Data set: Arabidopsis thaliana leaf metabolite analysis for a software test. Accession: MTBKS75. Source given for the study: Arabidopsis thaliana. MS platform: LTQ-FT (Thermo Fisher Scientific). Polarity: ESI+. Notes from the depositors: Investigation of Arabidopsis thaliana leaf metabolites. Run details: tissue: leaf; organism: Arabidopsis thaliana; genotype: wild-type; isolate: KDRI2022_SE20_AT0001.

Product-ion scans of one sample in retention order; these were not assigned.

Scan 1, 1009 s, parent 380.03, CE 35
strong (>30%): 311.89

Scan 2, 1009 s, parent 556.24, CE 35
strong (>30%): 341.15 538.06
medium (5-30%): 175.29 187.03 305.13 311.04 328.97 357.39 358.30 358.99 394.01 396.72 434.62 438.02 494.29 494.97 503.16 512.36 520.37 535.30 539.29 547.80

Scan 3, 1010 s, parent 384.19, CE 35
strong (>30%): 366.20 366.92
medium (5-30%): 339.06
weak (<5%): 177.34 222.25 338.43 349.15 374.48

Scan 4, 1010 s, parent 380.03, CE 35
strong (>30%): 311.96
medium (5-30%): 311.13
weak (<5%): 309.97

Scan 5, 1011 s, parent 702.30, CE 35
strong (>30%): 219.23 540.20 553.43 626.42 648.58 662.24 671.86 684.07
medium (5-30%): 349.13 471.10 499.24 534.75 549.45 554.60 571.19 573.27 616.58 654.61 656.00 657.32 670.57 691.23

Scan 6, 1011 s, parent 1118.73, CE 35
strong (>30%): 742.03 924.55 1052.35 1085.66
medium (5-30%): 416.35 757.98 793.05 919.11 954.55 955.26 956.29 986.11 988.20 997.61 1020.33 1021.40 1038.64 1046.17 1053.62 1082.36 1083.47 1100.00

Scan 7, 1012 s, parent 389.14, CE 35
strong (>30%): 345.11
medium (5-30%): 227.17 303.23
weak (<5%): 270.99 327.21

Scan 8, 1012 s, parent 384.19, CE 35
strong (>30%): 366.24 366.97
medium (5-30%): 338.97 348.97
weak (<5%): 365.64

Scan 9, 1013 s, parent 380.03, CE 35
strong (>30%): 311.89

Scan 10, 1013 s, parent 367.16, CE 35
strong (>30%): 348.33 349.08
medium (5-30%): 231.06 312.37 313.00 330.20 331.14
weak (<5%): 204.22 205.21 248.46 249.07 268.38 309.48 331.98 358.78

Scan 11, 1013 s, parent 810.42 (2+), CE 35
strong (>30%): 680.01 736.26 736.94 788.16
medium (5-30%): 308.18 665.99 680.91 722.58 727.60 793.55 994.36 1065.41 1164.48 1165.53 1221.53 1222.59
weak (<5%): 456.16 671.04 792.68 801.74 995.43 1066.44

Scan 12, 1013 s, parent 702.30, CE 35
strong (>30%): 219.27 540.07 639.00 654.10 684.19
medium (5-30%): 421.17 422.01 477.92 554.13 555.70 571.16 573.08 579.40 583.56 584.83 611.76 635.98 655.80 657.01 658.25 673.46 675.29

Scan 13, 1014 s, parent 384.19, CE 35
strong (>30%): 366.97
medium (5-30%): 349.02 366.25

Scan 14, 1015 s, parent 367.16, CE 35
strong (>30%): 330.30 348.28 349.00
medium (5-30%): 204.12 205.01 230.99 248.84 268.18 312.35 331.17 358.72
weak (<5%): 250.55 253.35 286.29 295.10 313.32 321.15 322.99 337.38 350.10 357.86

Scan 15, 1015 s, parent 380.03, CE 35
strong (>30%): 311.91

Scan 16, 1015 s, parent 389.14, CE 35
strong (>30%): 345.15
medium (5-30%): 227.07 303.12
weak (<5%): 271.16 327.16

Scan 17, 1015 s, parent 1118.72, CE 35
strong (>30%): 375.97 427.05 775.16 800.21 840.87 895.81 974.22 989.16 1020.32 1081.87 1086.15
medium (5-30%): 704.24 732.22 735.76 1088.23 1101.50

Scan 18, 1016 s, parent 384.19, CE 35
strong (>30%): 366.95
medium (5-30%): 349.12 366.09
weak (<5%): 222.18 348.49

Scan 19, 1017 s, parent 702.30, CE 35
strong (>30%): 219.25 309.18 463.10 504.20 522.66 539.27 540.27 581.16 586.51 606.29 627.86 658.01 659.07 663.86 684.32 693.68
medium (5-30%): 413.83 456.27 457.11 554.20 683.39 685.25

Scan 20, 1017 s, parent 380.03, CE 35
strong (>30%): 311.84

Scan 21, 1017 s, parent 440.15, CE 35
strong (>30%): 422.14
medium (5-30%): 423.10

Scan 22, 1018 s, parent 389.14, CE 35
strong (>30%): 345.15
medium (5-30%): 227.08 303.12
weak (<5%): 271.16 327.17

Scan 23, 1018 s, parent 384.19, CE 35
strong (>30%): 366.83
medium (5-30%): 349.22 366.10
weak (<5%): 222.21 251.16 315.97 348.40 365.41 375.40

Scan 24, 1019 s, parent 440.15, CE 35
strong (>30%): 422.12
medium (5-30%): 423.17

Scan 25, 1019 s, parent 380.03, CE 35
strong (>30%): 311.91

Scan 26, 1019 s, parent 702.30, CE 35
strong (>30%): 219.16 503.16 522.01 540.26 541.37 553.86 558.87 580.80 621.09 639.05 648.10 666.46 684.26 693.64
medium (5-30%): 272.50 309.18 330.13 382.34 498.86 630.16 649.43 670.85

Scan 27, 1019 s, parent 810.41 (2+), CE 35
strong (>30%): 679.98 736.53
medium (5-30%): 666.03 722.58 737.47 787.71 788.59 793.12 994.41 1065.51 1164.55 1165.57 1221.50
weak (<5%): 308.25 680.90 727.64 728.30 794.04 801.80 1066.51 1166.48 1222.70

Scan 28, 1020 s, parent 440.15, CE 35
strong (>30%): 422.07
medium (5-30%): 423.17

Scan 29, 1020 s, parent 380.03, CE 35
strong (>30%): 311.90

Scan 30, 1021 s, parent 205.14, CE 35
strong (>30%): 160.12
weak (<5%): 188.11

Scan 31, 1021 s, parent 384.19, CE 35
strong (>30%): 366.20 366.93
medium (5-30%): 205.16 222.17 251.01 316.06 339.05 347.83 348.85 375.62
weak (<5%): 204.33 263.25 265.84 311.06 317.61 320.97 325.92 338.25 340.37 341.50 365.27 367.82

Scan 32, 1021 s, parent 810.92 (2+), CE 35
strong (>30%): 679.99 736.50
medium (5-30%): 665.97 722.53 727.67 737.44 788.09 793.17 1065.46 1164.47 1165.52 1221.52
weak (<5%): 308.12 538.23 680.96 780.42 788.84 801.64 994.43 995.44 1066.43 1222.47

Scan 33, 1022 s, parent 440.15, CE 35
strong (>30%): 422.07
medium (5-30%): 423.02

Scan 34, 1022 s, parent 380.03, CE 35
strong (>30%): 311.97
medium (5-30%): 311.20

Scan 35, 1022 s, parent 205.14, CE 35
strong (>30%): 160.15
weak (<5%): 188.09

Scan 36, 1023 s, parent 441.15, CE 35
strong (>30%): 423.10
medium (5-30%): 424.13
weak (<5%): 395.09

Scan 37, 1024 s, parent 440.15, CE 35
strong (>30%): 422.10
medium (5-30%): 423.08

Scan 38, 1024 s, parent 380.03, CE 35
strong (>30%): 311.99
medium (5-30%): 311.15
weak (<5%): 309.97

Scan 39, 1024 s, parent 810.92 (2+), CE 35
strong (>30%): 679.83 736.51
medium (5-30%): 666.05 680.43 722.55 727.45 737.39 788.12 793.67 1065.50 1164.51 1165.53 1221.47
weak (<5%): 456.19 538.33 792.75 801.39 994.36 1066.53 1166.66 1222.55

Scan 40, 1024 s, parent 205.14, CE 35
strong (>30%): 160.16
weak (<5%): 188.12

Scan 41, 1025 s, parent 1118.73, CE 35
strong (>30%): 750.55 986.11 1012.10 1051.66 1057.22 1085.27 1100.05
medium (5-30%): 499.09 673.22 731.19 763.20 825.11 957.14 1005.61 1032.40 1081.82

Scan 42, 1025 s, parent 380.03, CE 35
strong (>30%): 311.90
weak (<5%): 333.12

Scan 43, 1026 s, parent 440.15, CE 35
strong (>30%): 422.05
medium (5-30%): 423.04

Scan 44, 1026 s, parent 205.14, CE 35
strong (>30%): 160.17
weak (<5%): 188.15

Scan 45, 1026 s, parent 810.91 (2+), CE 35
strong (>30%): 680.06 736.53
medium (5-30%): 665.96 722.52 727.66 737.36 788.05 793.14 801.57 1065.41 1164.50 1165.52 1221.54
weak (<5%): 308.28 456.14 681.02 723.36 793.89 994.48 995.46 1066.53 1222.58

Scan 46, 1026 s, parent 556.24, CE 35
strong (>30%): 538.18
medium (5-30%): 187.16 341.12 358.65 393.91 468.65 482.25 490.91 512.18 520.33 531.03 539.30 543.41
weak (<5%): 422.69 434.75 456.10 480.75 510.10 523.28 526.90 535.94 540.03

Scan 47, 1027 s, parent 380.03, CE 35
strong (>30%): 311.91

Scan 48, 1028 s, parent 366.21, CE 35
strong (>30%): 204.15 330.28 348.23
medium (5-30%): 136.16 203.17 312.30
weak (<5%): 187.35 321.30 349.00

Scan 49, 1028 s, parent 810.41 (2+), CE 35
strong (>30%): 679.76 680.43 736.20 736.92 788.10
medium (5-30%): 665.95 722.29 722.99 727.58 792.83 793.44 801.62 994.40 1065.43 1066.45 1164.55 1165.53 1221.49 1222.52
weak (<5%): 308.11 439.26 456.17

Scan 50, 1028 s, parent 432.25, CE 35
strong (>30%): 232.12
medium (5-30%): 186.23 198.16 214.25 215.20 315.07 386.08 387.12 388.10 414.05 414.99
weak (<5%): 152.21 173.11 271.21 397.08

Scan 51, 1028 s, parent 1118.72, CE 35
strong (>30%): 547.20 786.90 830.14 956.42 986.15 988.89 1074.06 1100.53
medium (5-30%): 398.91 422.95 658.87 665.94 770.02 788.33 800.55 830.97 833.34 946.21 972.57 1026.14 1099.63 1102.62

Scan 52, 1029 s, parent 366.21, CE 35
strong (>30%): 330.28 348.21
medium (5-30%): 203.15 204.13 312.24
weak (<5%): 136.26 264.16 321.16 349.11 357.55

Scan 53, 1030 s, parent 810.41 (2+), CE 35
strong (>30%): 679.98 736.52
medium (5-30%): 665.73 666.43 680.83 722.53 737.36 787.80 788.52 793.16 1065.41 1164.53 1165.58 1221.49
weak (<5%): 308.18 439.27 727.59 794.05 801.61 994.47 1066.47 1222.46

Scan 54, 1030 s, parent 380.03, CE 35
strong (>30%): 312.04
medium (5-30%): 310.10 311.19
weak (<5%): 333.08

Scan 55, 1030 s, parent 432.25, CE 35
strong (>30%): 232.16 414.09
medium (5-30%): 213.97 215.13 271.11 315.05 386.00 387.15 388.10 415.05
weak (<5%): 152.16 173.26 184.12 186.20 198.18 201.06 227.08 286.63 346.06 397.25

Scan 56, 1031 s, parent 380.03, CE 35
strong (>30%): 311.82
weak (<5%): 309.99

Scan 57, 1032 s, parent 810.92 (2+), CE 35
strong (>30%): 679.98 736.34 737.06
medium (5-30%): 665.97 680.82 722.63 728.05 788.06 793.53 994.30 1065.49 1066.56 1164.52 1165.47 1221.49 1222.61
weak (<5%): 308.14 538.32 727.38 792.78 801.55 1166.55

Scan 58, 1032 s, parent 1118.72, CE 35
strong (>30%): 779.39 832.20 986.30
medium (5-30%): 486.09 509.03 585.35 831.28 838.26 884.87 956.98 1018.96 1069.79
weak (<5%): 510.33 770.46 955.99 1082.06

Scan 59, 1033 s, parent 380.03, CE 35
strong (>30%): 311.82
weak (<5%): 310.05

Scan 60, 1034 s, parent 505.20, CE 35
strong (>30%): 308.11 326.09 487.10 487.71
medium (5-30%): 171.09 311.14 325.26 332.02 343.26 373.17 374.26 383.21 413.01 428.21 443.30 459.15 460.97 469.25 470.05 474.39 483.99 486.10
